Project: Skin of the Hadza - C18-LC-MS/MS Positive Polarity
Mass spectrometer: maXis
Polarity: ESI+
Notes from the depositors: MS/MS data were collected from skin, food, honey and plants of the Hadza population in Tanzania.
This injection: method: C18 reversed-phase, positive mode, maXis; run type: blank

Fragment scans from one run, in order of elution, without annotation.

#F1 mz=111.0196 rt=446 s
88.003 (79); 88.020 (79); 89.030 (71); 97.010 (92); 98.006 (79); 100.015 (98); 100.034 (88); 111.019 (100)

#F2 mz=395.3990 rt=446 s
135.008 (38); 142.066 (33); 189.135 (44); 190.132 (33); 241.041 (36); 251.086 (31); 268.262 (34); 269.103 (33);
304.268 (33); 348.336 (30); 354.285 (35); 372.203 (36); 393.378 (50); 395.402 (100)

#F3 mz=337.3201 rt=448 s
97.099 (30); 98.101 (43); 109.104 (32); 139.025 (32); 140.141 (45); 155.124 (38); 184.891 (30); 212.226 (31);
289.176 (27); 290.876 (28); 294.325 (32); 295.318 (29); 335.097 (40); 337.320 (100)

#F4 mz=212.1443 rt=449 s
119.057 (34); 130.085 (37); 135.115 (44); 145.074 (36); 165.951 (53); 170.093 (31); 178.970 (5); 212.141 (100)

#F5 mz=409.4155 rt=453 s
129.111 (36); 169.194 (32); 338.355 (33); 340.142 (30); 341.291 (29); 348.321 (38); 352.328 (33); 361.175 (29);
376.318 (52); 377.315 (34); 391.298 (37); 391.344 (44); 392.350 (32); 409.417 (100)

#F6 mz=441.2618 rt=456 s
95.088 (58); 101.063 (94); 120.961 (47); 155.057 (61); 230.972 (56); 238.216 (59); 250.214 (57); 316.195 (53);
325.210 (57); 338.348 (46); 400.114 (48); 426.238 (56); 439.445 (54); 441.258 (100)

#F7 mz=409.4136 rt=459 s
82.038 (66); 222.188 (45); 224.208 (58); 290.117 (43); 292.139 (48); 297.203 (56); 321.263 (53); 331.290 (41);
336.361 (38); 338.348 (42); 367.374 (54); 368.232 (59); 380.375 (41); 409.415 (100)

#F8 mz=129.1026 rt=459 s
87.039 (15); 129.102 (100)

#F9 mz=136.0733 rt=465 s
103.014 (48); 117.955 (43); 127.074 (41); 136.077 (100)

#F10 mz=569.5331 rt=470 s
99.064 (7); 125.109 (7); 195.121 (7); 204.135 (6); 247.210 (9); 269.864 (7); 317.247 (10); 339.164 (7);
406.334 (7); 410.191 (8); 494.460 (6); 539.570 (8); 561.306 (9); 569.533 (100)

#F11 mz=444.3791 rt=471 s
82.988 (88); 87.043 (98); 95.084 (88); 166.059 (79); 203.087 (100); 225.078 (88); 234.234 (88); 350.345 (93);
373.171 (98); 389.217 (88); 399.223 (81); 400.042 (84); 406.863 (86); 442.325 (100)

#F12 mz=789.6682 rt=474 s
221.172 (6); 222.921 (6); 224.080 (8); 242.924 (6); 301.206 (5); 332.333 (5); 360.324 (18); 361.322 (15);
385.191 (5); 406.330 (100); 406.434 (10); 407.329 (27); 408.263 (5); 408.309 (5)

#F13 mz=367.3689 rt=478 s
91.052 (75); 172.105 (92); 185.134 (79); 193.197 (81); 231.188 (65); 239.130 (85); 255.245 (65); 280.302 (89);
311.152 (75); 320.264 (91); 322.359 (100); 323.351 (73); 345.212 (69); 367.372 (91)

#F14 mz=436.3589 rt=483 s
85.110 (73); 149.031 (54); 238.074 (52); 264.844 (51); 296.118 (47); 332.275 (46); 337.733 (62); 361.340 (55);
366.095 (65); 389.358 (48); 391.338 (100); 434.159 (54); 434.316 (49); 434.373 (62)

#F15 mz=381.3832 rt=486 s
128.101 (30); 131.084 (30); 191.182 (30); 199.996 (26); 235.238 (33); 278.292 (33); 289.300 (30); 321.312 (29);
338.343 (47); 339.221 (28); 358.393 (32); 371.857 (26); 379.372 (39); 381.385 (100)

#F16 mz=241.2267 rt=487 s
83.082 (29); 85.103 (35); 132.067 (41); 147.073 (43); 158.083 (18); 172.094 (23); 180.056 (25); 197.174 (42);
198.220 (65); 199.161 (30); 214.123 (23); 216.127 (29); 222.125 (35); 241.224 (100)

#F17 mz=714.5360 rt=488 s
133.086 (100); 216.917 (50); 269.951 (45); 378.298 (52); 387.346 (49); 390.373 (57); 393.356 (56); 406.326 (49);
443.988 (45); 553.497 (48); 607.383 (51); 697.490 (47); 712.407 (49); 714.543 (76)

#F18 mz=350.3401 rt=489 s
123.112 (9); 126.028 (9); 168.140 (10); 168.187 (10); 177.112 (10); 183.145 (10); 197.208 (9); 224.240 (11);
252.230 (11); 256.100 (9); 291.309 (12); 304.262 (17); 322.304 (9); 350.344 (100)

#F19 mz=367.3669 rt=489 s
80.947 (50); 87.054 (54); 93.066 (58); 127.095 (44); 137.130 (51); 142.155 (50); 182.186 (66); 185.166 (54);
196.207 (45); 324.356 (50); 351.342 (48); 363.205 (45); 365.345 (100); 367.363 (55)

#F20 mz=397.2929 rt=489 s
111.115 (40); 132.101 (37); 134.099 (44); 165.163 (40); 191.001 (40); 233.233 (45); 308.080 (41); 333.337 (36);
351.323 (53); 355.798 (36); 378.334 (45); 395.264 (37); 395.394 (46); 397.293 (100)

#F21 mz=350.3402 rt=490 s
113.072 (8); 125.133 (12); 135.073 (8); 151.098 (8); 213.938 (8); 225.206 (8); 277.169 (8); 308.334 (13);
315.311 (8); 321.311 (10); 334.242 (9); 334.271 (9); 348.375 (8); 350.342 (100)

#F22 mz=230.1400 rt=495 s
107.059 (47); 109.046 (60); 145.988 (52); 158.159 (76); 162.104 (36); 172.100 (75); 184.888 (53); 187.926 (41);
188.118 (52); 200.112 (59); 204.092 (67); 212.116 (59); 213.122 (43); 230.138 (100)

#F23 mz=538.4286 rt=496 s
89.062 (35); 123.117 (29); 283.172 (26); 321.238 (28); 323.226 (32); 336.919 (28); 378.373 (25); 433.384 (27);
470.210 (36); 493.400 (38); 522.435 (31); 525.297 (27); 528.373 (24); 538.422 (100)

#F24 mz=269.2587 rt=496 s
111.117 (41); 172.098 (39); 185.107 (89); 186.113 (41); 187.111 (40); 226.147 (42); 236.118 (54); 240.048 (4);
263.135 (4); 269.262 (100)

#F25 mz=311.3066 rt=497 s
95.084 (31); 97.101 (49); 107.969 (36); 131.082 (33); 184.189 (53); 188.984 (49); 193.062 (33); 204.131 (34);
207.070 (36); 236.109 (36); 242.853 (32); 288.062 (55); 296.258 (39); 311.306 (100)

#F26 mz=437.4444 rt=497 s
87.991 (38); 125.084 (40); 127.145 (43); 169.163 (43); 180.086 (45); 181.000 (43); 185.884 (39); 186.150 (47);
219.980 (42); 297.906 (43); 402.391 (65); 406.320 (53); 419.369 (40); 437.447 (100)

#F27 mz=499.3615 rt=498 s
90.976 (18); 123.091 (19); 152.046 (18); 155.014 (15); 253.109 (19); 265.994 (18); 268.112 (19); 300.865 (17);
305.097 (18); 339.211 (17); 413.769 (15); 496.389 (15); 497.257 (15); 499.364 (100)

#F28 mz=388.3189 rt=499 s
107.969 (42); 184.885 (74); 193.054 (42); 252.876 (45); 254.103 (32); 266.143 (49); 269.061 (32); 275.217 (36);
305.160 (31); 326.828 (40); 333.290 (30); 342.319 (42); 344.154 (31); 388.318 (100)

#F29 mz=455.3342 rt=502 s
82.945 (29); 109.064 (21); 163.100 (20); 231.098 (20); 315.132 (20); 327.185 (20); 335.326 (19); 359.235 (22);
362.173 (29); 373.173 (21); 373.209 (20); 396.372 (19); 433.753 (26); 455.335 (100)

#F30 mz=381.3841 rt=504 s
114.134 (44); 225.251 (36); 236.060 (59); 292.173 (39); 336.860 (41); 337.324 (50); 338.346 (48); 359.336 (52);
362.320 (39); 364.275 (43); 364.364 (40); 379.312 (38); 379.370 (39); 381.387 (100)

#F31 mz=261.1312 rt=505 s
80.947 (13); 109.077 (17); 127.075 (22); 128.043 (15); 167.952 (2); 179.087 (14); 195.209 (2); 200.120 (25);
211.173 (6); 244.112 (18); 244.159 (22); 259.113 (4); 259.151 (15); 261.133 (100)

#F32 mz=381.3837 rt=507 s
135.114 (22); 148.114 (23); 155.180 (24); 199.101 (23); 199.190 (36); 269.266 (23); 282.293 (23); 320.337 (27);
322.301 (21); 323.308 (23); 336.357 (24); 338.343 (68); 379.232 (24); 381.381 (100)

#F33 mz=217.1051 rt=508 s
80.954 (30); 90.974 (27); 114.068 (22); 134.164 (2); 134.932 (9); 145.074 (20); 149.081 (3); 167.049 (7);
175.115 (3); 200.086 (26); 201.109 (15); 217.103 (100)

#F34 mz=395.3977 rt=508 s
90.053 (49); 167.167 (39); 174.020 (61); 203.022 (39); 242.856 (40); 254.103 (39); 283.172 (42); 287.265 (34);
323.311 (42); 348.334 (40); 369.217 (39); 369.958 (36); 393.289 (34); 395.399 (100)

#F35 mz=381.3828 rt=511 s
126.122 (15); 143.122 (17); 158.962 (21); 207.210 (15); 224.080 (15); 269.262 (15); 296.905 (23); 335.314 (17);
338.343 (100); 346.795 (15); 360.792 (17); 379.362 (31); 379.399 (14); 381.385 (45)

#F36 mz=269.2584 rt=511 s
101.061 (21); 124.055 (40); 134.999 (23); 141.086 (25); 152.185 (18); 163.141 (18); 172.100 (28); 174.096 (14);
186.114 (32); 195.128 (18); 226.150 (18); 227.060 (27); 252.085 (14); 269.257 (100)

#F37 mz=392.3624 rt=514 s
127.084 (100); 149.021 (72); 151.101 (100); 152.141 (75); 155.158 (88); 167.031 (72); 190.905 (88); 195.070 (92);
226.958 (84); 233.191 (72); 251.060 (75); 261.101 (78); 350.366 (81); 351.939 (77)

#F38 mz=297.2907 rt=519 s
99.115 (23); 129.100 (32); 139.147 (29); 152.041 (25); 175.089 (36); 177.118 (32); 184.887 (28); 224.095 (23);
240.119 (28); 254.284 (45); 254.801 (23); 275.253 (26); 279.142 (28); 297.291 (100)

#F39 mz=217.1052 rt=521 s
80.945 (27); 98.012 (26); 114.092 (31); 138.115 (31); 169.054 (4); 175.089 (26); 200.115 (18); 203.110 (36);
217.107 (100)

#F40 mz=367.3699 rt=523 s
139.147 (18); 143.115 (33); 145.046 (22); 152.144 (22); 155.084 (18); 164.084 (27); 174.960 (18); 194.202 (32);
199.960 (19); 218.923 (19); 252.875 (20); 322.360 (23); 323.308 (19); 367.367 (100)

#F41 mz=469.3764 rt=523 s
107.962 (48); 172.111 (42); 179.106 (50); 254.830 (42); 292.125 (48); 324.378 (46); 337.109 (41); 339.343 (42);
383.285 (41); 385.113 (40); 422.367 (50); 430.364 (42); 467.374 (43); 469.374 (100)

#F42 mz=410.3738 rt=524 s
97.099 (23); 130.094 (24); 140.150 (23); 184.116 (27); 188.100 (29); 196.169 (24); 240.236 (24); 241.232 (24);
326.333 (28); 338.339 (23); 339.339 (36); 348.318 (45); 371.184 (27); 410.374 (100)

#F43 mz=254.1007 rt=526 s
112.111 (31); 115.968 (28); 145.077 (29); 154.070 (47); 172.102 (60); 184.894 (28); 194.080 (38); 194.155 (27);
195.098 (38); 199.034 (28); 211.107 (56); 227.129 (34); 248.133 (3); 254.101 (100)

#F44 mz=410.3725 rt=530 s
97.064 (20); 224.071 (18); 225.111 (19); 236.201 (20); 243.945 (19); 257.940 (19); 275.973 (20); 293.163 (21);
350.343 (19); 366.377 (36); 376.320 (37); 393.350 (22); 394.343 (20); 410.374 (100)

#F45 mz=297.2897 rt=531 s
115.090 (27); 139.149 (23); 140.139 (16); 175.118 (21); 184.891 (36); 213.111 (19); 231.117 (15); 233.903 (19);
252.875 (17); 252.913 (17); 254.281 (30); 275.260 (19); 295.281 (16); 297.291 (100)

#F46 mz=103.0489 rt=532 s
102.067 (100); 103.051 (83)

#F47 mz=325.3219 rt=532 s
90.976 (17); 106.957 (9); 112.111 (10); 142.168 (9); 158.966 (15); 162.912 (11); 236.118 (11); 250.966 (9);
256.075 (10); 261.899 (14); 280.300 (9); 284.298 (9); 302.921 (9); 325.321 (100)

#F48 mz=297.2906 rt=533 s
80.950 (18); 82.945 (18); 106.064 (19); 113.058 (20); 136.075 (19); 152.045 (22); 182.893 (20); 184.889 (18);
222.182 (19); 226.108 (19); 240.051 (24); 252.877 (22); 254.281 (24); 297.290 (100)

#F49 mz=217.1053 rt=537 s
80.947 (15); 82.941 (12); 90.976 (12); 133.991 (18); 163.070 (18); 175.972 (3); 176.949 (12); 199.104 (10);
217.104 (100)

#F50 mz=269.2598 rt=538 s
98.916 (16); 101.069 (19); 111.117 (27); 133.102 (15); 135.004 (22); 136.066 (24); 172.069 (18); 172.103 (17);
186.118 (15); 190.118 (31); 229.136 (24); 230.220 (23); 243.138 (29); 269.262 (100)

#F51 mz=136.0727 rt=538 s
108.084 (29); 119.059 (47); 120.055 (41); 124.966 (26); 136.074 (100)

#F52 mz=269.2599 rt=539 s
101.069 (27); 135.001 (18); 155.051 (29); 163.006 (25); 186.117 (20); 189.110 (19); 197.164 (16); 200.957 (16);
223.108 (24); 226.258 (22); 227.261 (24); 253.065 (26); 254.154 (25); 269.260 (100)

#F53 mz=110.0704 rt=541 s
83.061 (29); 97.009 (29); 101.013 (22); 110.070 (100)

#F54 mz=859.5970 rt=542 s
135.001 (11); 216.924 (9); 242.940 (11); 279.084 (10); 368.866 (9); 420.261 (10); 441.298 (100); 441.363 (9);
442.300 (47); 442.366 (12); 457.944 (13); 495.220 (9); 602.598 (10); 669.257 (9)

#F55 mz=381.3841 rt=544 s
95.086 (28); 121.065 (26); 155.185 (37); 158.970 (26); 179.052 (29); 184.899 (27); 221.149 (28); 262.868 (35);
282.287 (26); 297.306 (26); 337.313 (31); 338.339 (43); 347.285 (27); 381.382 (100)

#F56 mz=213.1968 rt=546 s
82.943 (41); 111.115 (25); 119.059 (34); 170.093 (21); 173.095 (24); 194.122 (42); 213.198 (100)

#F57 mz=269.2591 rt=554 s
97.097 (28); 101.059 (18); 111.119 (25); 114.092 (26); 167.090 (27); 184.083 (19); 185.112 (21); 186.110 (34);
189.118 (19); 226.248 (21); 251.987 (27); 254.097 (19); 255.131 (21); 269.259 (100)

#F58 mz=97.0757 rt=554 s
97.038 (19); 97.076 (100); 97.448 (7)

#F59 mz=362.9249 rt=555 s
90.976 (36); 107.966 (62); 158.964 (74); 171.071 (39); 212.165 (33); 225.263 (33); 226.952 (100); 243.172 (31);
259.161 (39); 305.189 (33); 307.191 (41); 317.231 (47); 345.198 (33); 361.153 (61)

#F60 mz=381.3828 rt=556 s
90.974 (21); 108.948 (23); 125.133 (31); 138.131 (46); 161.141 (25); 224.080 (30); 252.891 (25); 264.275 (28);
275.744 (22); 322.315 (24); 336.367 (21); 338.343 (22); 379.344 (20); 381.385 (100)
